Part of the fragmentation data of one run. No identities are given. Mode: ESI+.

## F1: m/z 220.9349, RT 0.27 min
{58.0657, 0.122} {90.9767, 1.000} {91.0543, 0.049} {119.0494, 0.136} {135.0445, 0.035} {139.9638, 0.028} {163.0389, 0.042} {178.1230, 0.141}

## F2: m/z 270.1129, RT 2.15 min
{84.9599, 0.121} {116.9388, 0.052} {134.0966, 0.047} {174.9004, 0.076} {179.8349, 0.055} {192.9115, 0.100} {210.9216, 0.052} {216.8880, 0.049} {224.1075, 0.062} {226.8889, 0.052} {236.1667, 0.055} {270.1129, 1.000}

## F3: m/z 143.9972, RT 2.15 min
{72.0811, 0.044} {84.9599, 1.000} {100.1122, 0.211} {102.9705, 0.123} {114.1154, 0.135} {120.0240, 0.027} {120.9811, 0.029} {121.9664, 0.055} {122.0196, 0.027}

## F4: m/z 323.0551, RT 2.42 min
{50.0554, 0.035} {50.8994, 0.035} {52.0322, 0.034} {91.8912, 0.132} {134.8616, 0.044} {137.0033, 0.042} {262.1773, 0.046} {306.3799, 0.046} {323.0551, 1.000}

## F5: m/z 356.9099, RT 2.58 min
{51.0401, 0.051} {61.9460, 0.065} {70.8891, 0.065} {75.9417, 0.071} {80.9481, 0.086} {88.9469, 0.071} {89.9757, 0.062} {90.9767, 1.000} {91.8930, 0.078} {100.0158, 0.073} {183.9267, 0.086} {204.7917, 0.077} {220.9350, 0.662} {285.2298, 0.080} {288.9225, 0.218} {317.0160, 0.091} {349.0406, 0.079}

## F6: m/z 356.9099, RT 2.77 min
{51.9171, 0.031} {53.9211, 0.030} {53.9767, 0.032} {54.0257, 0.030} {76.9650, 0.037} {77.0759, 0.043} {80.9482, 0.053} {90.9768, 1.000} {111.0963, 0.045} {124.0983, 0.039} {150.8215, 0.045} {220.9348, 0.519} {288.9222, 0.204}

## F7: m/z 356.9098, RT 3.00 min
{58.0656, 0.124} {89.0597, 0.049} {90.9767, 1.000} {111.9487, 0.042} {220.9346, 0.603} {255.8952, 0.043} {273.8072, 0.040} {288.2122, 0.047} {288.9224, 0.177} {309.3819, 0.048}

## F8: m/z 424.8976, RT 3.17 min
{80.9482, 0.070} {90.9768, 1.000} {200.1826, 0.065} {220.9350, 0.577} {288.9222, 0.370}

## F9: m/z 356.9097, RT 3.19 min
{62.9438, 0.029} {80.9482, 0.056} {90.9767, 1.000} {153.9772, 0.038} {196.1754, 0.036} {220.9350, 0.764} {276.8781, 0.046} {288.9226, 0.248}

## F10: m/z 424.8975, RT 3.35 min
{88.0044, 0.056} {90.9768, 1.000} {92.9483, 0.053} {95.0192, 0.053} {133.1263, 0.059} {183.0128, 0.069} {220.9349, 0.629} {245.7423, 0.070} {266.8864, 0.065} {288.9225, 0.421} {309.2059, 0.075} {329.7619, 0.074}

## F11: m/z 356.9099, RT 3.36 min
{55.9598, 0.026} {90.9768, 1.000} {98.0080, 0.029} {162.9314, 0.037} {175.8963, 0.034} {184.8857, 0.041} {220.9348, 0.627} {271.7336, 0.038} {288.9219, 0.243} {297.7535, 0.037} {318.7106, 0.041}

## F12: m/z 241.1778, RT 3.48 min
{51.0097, 0.051} {58.0657, 0.055} {100.1123, 0.136} {106.9511, 0.074} {113.0601, 0.073} {123.0809, 0.066} {131.9748, 0.080} {159.9694, 0.095} {169.0708, 0.057} {211.8146, 0.060} {216.8727, 0.063} {231.8632, 0.072} {241.1777, 1.000}

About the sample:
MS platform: Q Exactive
Run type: pooled QC
Title: U19 T1000 Serum Untargeted Metabolomics
MassIVE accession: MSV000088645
